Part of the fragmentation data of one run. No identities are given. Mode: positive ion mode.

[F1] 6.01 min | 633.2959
77.0418[2]
83.0521[3]
91.0530[8]
103.0564[2]
107.0836[6]
117.0702[7]
119.0847[78]
133.0656[19]
134.0444[2]
135.0795[27]
136.0350[4]
158.0489[41]
217.0750[8]
219.0910[2]
225.0886[58]
229.0579[10]
241.0616[13]
243.0846[9]
271.0664[7]
292.1216[100]
315.1069[27]
359.1626[59]
359.6643[8]
359.6858[8]
363.1416[8]
375.1372[5]
415.2111[14]
426.1687[9]
426.1970[66]
426.7020[7]
437.1817[28]
465.1580[3]
497.1820[6]

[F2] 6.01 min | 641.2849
102.0144[2]
119.0861[30]
120.0901[4]
124.9893[2]
133.1066[3]
138.0243[2]
144.0271[7]
158.0524[2]
160.0426[2]
161.1011[4]
166.0385[22]
185.0123[6]
211.0610[4]
225.0792[4]
227.0820[10]
233.0518[3]
233.0751[42]
257.0345[10]
259.0674[4]
300.1110[76]
319.0871[6]
332.2322[6]
367.1491[78]
379.1034[5]
391.1010[3]
403.1133[2]
407.0946[5]
433.1308[2]
434.1821[100]
434.6813[37]
453.1643[16]
454.1763[3]
513.1918[3]
514.2061[3]
525.1713[5]
525.1849[6]

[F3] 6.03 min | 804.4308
107.0854[1]
119.0863[25]
135.0797[6]
279.1295[3]
281.1390[7]
295.1127[3]
373.1872[1]
390.2228[2]
390.2341[1]
397.2007[3]
415.2126[100]
416.2227[2]
430.8856[2]
432.2398[26]
437.1933[1]
804.4257[2]

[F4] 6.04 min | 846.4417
119.0859[25]
129.0550[1]
133.0652[1]
135.0810[9]
147.0656[2]
281.1389[13]
295.1180[3]
397.2010[3]
415.2101[100]
416.2177[1]
432.2372[26]
846.4399[2]

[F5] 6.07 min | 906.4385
119.0864[28]
133.0682[3]
135.0794[7]
163.0745[2]
281.1363[10]
295.1082[2]
325.1531[4]
397.1953[2]
415.2101[100]
432.2341[22]
432.2596[6]
437.1805[2]
492.1361[5]
492.2360[54]
492.2715[8]
493.2419[3]
799.5208[2]

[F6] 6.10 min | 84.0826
41.0419[30]
42.0376[100]
43.0575[17]
53.0043[2]
53.0115[2]
54.0091[2]
57.9352[3]
68.0502[4]

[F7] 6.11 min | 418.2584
46.0678[100]
91.0531[10]
101.0590[5]
129.0541[28]
201.1101[50]
209.0909[22]
401.1977[40]

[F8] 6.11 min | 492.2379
91.0628[7]
105.0683[2]
107.0488[42]
117.0703[2]
119.0491[14]
121.0646[13]
131.0498[10]
133.0653[30]
135.0773[4]
145.0671[63]
147.0797[13]
159.0838[20]
163.0763[100]
171.0760[6]
177.0857[6]
189.0891[45]
196.0904[8]
203.0881[9]
207.1021[9]
224.1530[9]
251.1034[14]
267.1042[7]
269.1175[19]
277.1178[8]
295.1402[33]
307.1358[8]
325.1387[38]
429.1787[13]

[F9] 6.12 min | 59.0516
42.0123[6]
42.0179[10]
43.0203[100]
44.0282[7]
53.0046[10]

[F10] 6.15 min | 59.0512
41.0403[3]
42.0139[13]
43.0204[100]
44.0254[1]
54.0079[3]
59.0506[5]

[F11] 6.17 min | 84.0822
41.0417[14]
41.0525[3]
42.0365[100]
43.0569[14]
57.9345[1]
68.0471[2]

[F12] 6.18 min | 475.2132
77.0391[22]
103.0565[5]
105.0725[21]
107.0475[47]
115.0561[25]
117.0659[25]
119.0500[17]
119.0841[22]
121.0666[39]
131.0465[41]
133.0650[29]
135.0830[18]
145.0652[52]
163.0755[77]
177.0903[27]
189.0851[28]
197.1301[14]
261.0596[41]
307.1418[94]
325.1480[64]
351.1620[10]
429.1392[32]
429.1582[21]
475.2176[100]

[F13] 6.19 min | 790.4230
129.0525[6]
173.0750[7]
173.0852[2]
201.1133[8]
311.1514[7]
316.2184[27]
316.2837[3]
329.1564[7]
373.1840[22]
497.2023[34]
773.3532[11]
773.3770[63]
773.4069[100]
773.4852[11]
790.4139[53]

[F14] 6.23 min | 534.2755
60.0816[7]
131.0503[5]
133.0650[14]
137.0634[4]
147.0498[4]
161.0571[33]
163.0753[15]
173.0809[6]
193.0862[100]
195.0327[4]
235.1725[5]
263.1298[20]
291.0998[28]
323.1231[24]
453.2977[32]
463.3001[26]
517.2372[14]
517.3127[7]
517.3641[21]

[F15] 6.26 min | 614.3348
272.1708[6]
283.0451[12]
336.2445[3]
336.2554[10]
527.3062[24]
573.3110[100]
597.3620[34]

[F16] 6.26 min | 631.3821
69.0332[4]
124.9870[3]
149.0616[3]
163.0794[5]
175.0756[9]
177.0547[7]
191.1066[4]
277.1803[9]
293.2108[7]
303.1603[100]
304.2995[7]
321.1732[2]
407.1473[3]
469.1312[6]
573.3010[13]
590.2786[3]
631.3810[10]

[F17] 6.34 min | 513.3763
84.0834[18]
120.0825[10]
129.1015[23]
142.1551[6]
175.1503[9]
196.1112[7]
197.1665[10]
210.2223[4]
214.1164[3]
278.0616[3]
327.2027[26]
355.2734[30]
365.2439[10]
365.2623[25]
383.2679[35]
397.2150[14]
468.3491[34]
495.3097[16]
496.3459[100]
496.3686[30]

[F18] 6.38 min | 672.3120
69.0344[17]
69.0415[21]
80.0535[6]
155.0713[100]
163.0728[13]
163.0854[4]
241.1095[8]
318.2437[18]
327.1450[19]
336.2206[13]
394.2537[27]

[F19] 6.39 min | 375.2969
60.0823[13]
67.0579[4]
80.0516[100]
81.0709[4]
147.0851[10]
278.2490[14]

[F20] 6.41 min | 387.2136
57.0718[7]
74.0993[4]
91.0525[25]
107.0538[32]
121.0589[14]
128.8922[10]
145.0596[16]
163.0753[100]
227.1778[20]
237.1404[13]

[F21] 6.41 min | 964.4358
69.0350[2]
155.0723[15]
241.1062[16]
259.1090[1]
327.1439[13]
345.1533[6]
413.1844[14]
431.1918[9]
499.2095[9]
517.2377[1]
585.2421[1]
585.2626[1]
603.2561[2]
689.3177[1]
947.3979[3]
964.4354[100]

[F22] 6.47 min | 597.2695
55.0558[12]
81.0339[3]
83.0502[100]
84.0543[3]
97.0293[11]
101.0603[21]
109.0296[6]
127.0386[8]
209.0813[20]
210.0877[2]
227.0902[86]
228.0960[5]
245.1014[64]
246.1071[3]
309.1342[18]
310.1326[4]
327.1442[63]
327.1744[2]
328.1464[9]
353.1267[4]
354.1339[2]
405.1659[2]
409.1853[2]
453.1777[7]
471.1782[5]
471.1978[9]
489.1933[32]
490.1801[3]
490.2047[3]
490.2348[2]
507.1999[10]
507.2153[3]
535.2089[3]
553.2338[2]
571.2303[4]
571.2606[5]

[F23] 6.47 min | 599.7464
55.0564[12]
81.0320[8]
83.0500[100]
84.0772[8]
97.0301[11]
101.0609[17]
109.0303[7]
185.0784[7]
194.9951[14]
209.0827[11]
227.0918[62]
228.0885[6]
249.0425[14]
255.0132[7]
281.0683[13]
283.0592[7]
285.1014[14]
291.0253[6]
306.0920[6]
309.1274[8]
309.1490[6]
327.1429[28]
328.1449[6]
336.0986[8]
349.1260[23]
365.0924[11]
399.1079[13]
399.1240[7]
409.1602[7]
425.1158[27]
426.1262[7]
499.1687[15]
499.6581[28]
499.6767[28]
511.1898[9]
593.2073[14]

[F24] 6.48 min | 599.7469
55.0561[12]
81.0335[7]
83.0495[100]
85.0303[7]
97.0299[23]
101.0589[17]
127.0397[13]
139.0079[14]
225.0077[9]
227.0900[68]
235.0286[14]
249.0399[7]
250.0505[7]
281.0736[8]
307.0823[15]
309.0638[8]
309.1322[19]
319.0666[10]
325.0600[9]
327.1424[46]
328.1485[11]
336.0941[9]
349.1281[14]
365.0834[7]
379.0783[8]
399.1130[21]
409.1566[8]
411.1262[40]
425.1108[28]
426.1105[7]
436.6695[14]
499.1579[11]
499.6600[42]
511.1825[8]
529.1879[15]
593.2067[12]

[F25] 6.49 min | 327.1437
55.0576[25]
77.0396[21]
80.9728[10]
83.0486[41]
97.0291[11]
98.9834[100]
151.0529[23]
152.0620[37]
153.0675[42]
171.0730[10]
174.9888[27]
233.0286[6]

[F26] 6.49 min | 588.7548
55.0564[16]
69.0367[11]
73.0647[4]
81.0391[4]
83.0494[100]
97.0284[7]
97.0374[3]
101.0602[20]
109.0318[7]
127.0399[13]
145.0518[3]
209.0800[28]
227.0892[68]
245.0990[58]
309.1333[5]
327.1407[65]
328.1485[6]
435.1523[7]
453.1786[7]
471.1827[16]
489.1897[41]
571.2411[15]

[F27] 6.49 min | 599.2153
55.0563[4]
81.0374[5]
83.0499[39]
97.0286[11]
101.0609[5]
127.0376[5]
139.0067[7]
185.0784[6]
194.9940[4]
199.0232[4]
227.0750[5]
227.0940[17]
228.0932[4]
235.0262[11]
249.0481[12]
277.0400[8]
281.0780[8]
283.0497[4]
307.0916[8]
327.1416[11]
336.0983[9]
343.0762[7]
349.1221[6]
365.0954[5]
379.0615[5]
399.1165[22]
425.1026[27]
449.1369[5]
465.1466[5]
499.1640[31]
499.6600[9]
525.1641[6]
529.1759[5]
549.1780[5]
593.1920[4]
599.2113[100]

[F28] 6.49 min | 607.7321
55.0551[4]
81.0351[8]
83.0502[100]
101.0602[18]
101.0653[6]
109.0307[12]
139.0025[17]
154.9664[7]
155.0658[11]
173.0118[11]
227.0881[26]
228.0916[13]
245.0953[20]
278.2458[34]
281.0725[5]
283.0069[20]
283.0568[34]
309.1350[31]
327.1409[34]
327.1669[16]
383.0680[28]
443.0725[18]

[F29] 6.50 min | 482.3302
69.0721[10]
80.0482[11]
84.0842[8]
107.0504[19]
119.0854[3]
133.0665[3]
142.1541[25]
155.0831[17]
163.0744[4]
341.2469[45]
351.2433[68]
369.2383[35]
454.3291[100]

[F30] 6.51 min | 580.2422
46.0695[1]
55.0566[4]
69.0346[13]
81.0350[13]
83.0507[100]
85.0308[7]
97.0320[16]
101.0592[30]
109.0295[10]
127.0402[9]
163.0735[4]
209.0756[21]
210.0877[5]
227.0917[86]
245.1014[55]
263.0982[8]
309.1313[30]
327.1462[58]
471.1820[26]
489.1888[37]

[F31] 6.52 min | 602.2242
86.1004[9]
105.0693[2]
107.0457[6]
133.0675[21]
145.0637[5]
163.0739[10]
277.1520[14]
376.2378[8]
585.4196[15]
602.2193[100]

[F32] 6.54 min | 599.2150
55.0628[3]
83.0507[29]
97.0296[4]
101.0580[15]
109.0274[2]
119.0509[2]
127.0392[5]
139.0009[5]
163.0708[4]
209.0716[3]
227.0940[27]
228.0982[5]
235.0232[5]
252.9997[5]
269.0353[2]
277.0380[5]
279.0552[3]
281.0703[2]
283.0486[2]
287.1154[5]
304.2206[5]
307.0641[4]
309.1205[2]
336.0971[25]
365.1018[10]
399.1078[21]
411.1212[10]
425.1086[19]
436.1482[6]
499.1616[15]
499.6685[13]
599.2144[100]

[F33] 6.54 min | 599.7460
55.0562[19]
81.0339[5]
83.0504[100]
84.9615[7]
86.0947[2]
97.0292[14]
101.0598[27]
102.0632[7]
127.0424[5]
175.1457[2]
203.0359[5]
209.0807[8]
227.0952[60]
228.0950[5]
270.2402[6]
309.1243[39]
327.1456[32]
328.1552[6]
336.0961[6]
361.0585[3]
365.0982[10]
399.1119[35]
425.1094[18]
426.1067[22]
499.1758[4]
499.6608[12]
559.2383[8]

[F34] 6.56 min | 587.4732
86.0999[1]
119.0809[2]
135.1168[3]
151.1485[4]
157.1014[7]
163.0762[11]
167.1170[4]
175.0691[2]
179.1418[6]
196.1727[18]
259.1964[21]
271.1757[7]
277.2202[27]
292.2224[34]
294.2441[100]
316.2219[8]
541.2734[10]

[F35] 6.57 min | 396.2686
101.0600[6]
130.0618[15]
158.0552[14]
159.0684[36]
187.0616[100]
190.0511[35]
205.0701[42]
242.0807[7]

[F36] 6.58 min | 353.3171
60.0818[31]
79.0505[9]
81.0726[9]
109.1004[32]
119.0901[6]
135.1191[6]
259.2121[16]
294.2408[100]
335.2473[46]

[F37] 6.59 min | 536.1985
69.0331[11]
73.0470[7]
107.0498[3]
121.0649[11]
124.9942[6]
133.0612[6]
143.0000[2]
147.0644[20]
163.0753[4]
175.1494[2]
207.0322[10]
221.0876[7]
241.1043[13]
265.0101[3]
281.0509[100]
297.0630[29]
297.0824[6]
326.9682[36]
341.0002[6]
341.0154[9]
383.0960[13]
415.0204[14]
501.2910[15]
518.3252[11]
519.3885[8]

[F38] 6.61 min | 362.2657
55.0556[11]
79.0569[17]
81.0708[4]
93.0703[5]
155.0685[37]
327.2525[18]
345.1608[100]

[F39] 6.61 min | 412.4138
67.0531[7]
86.0968[18]
95.0830[4]
100.1140[9]
118.1203[23]
123.1142[10]
412.4094[100]

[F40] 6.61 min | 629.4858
316.2266[38]
318.2372[45]
334.2341[71]
336.2476[100]
359.1861[7]
571.2852[5]
583.3173[9]
588.2862[28]
611.3531[10]
612.3837[10]

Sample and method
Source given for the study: unidentified soil organisms
Mass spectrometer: TripleTOF 5600
This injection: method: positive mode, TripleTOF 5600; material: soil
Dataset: Nitrogen deposition soil samples
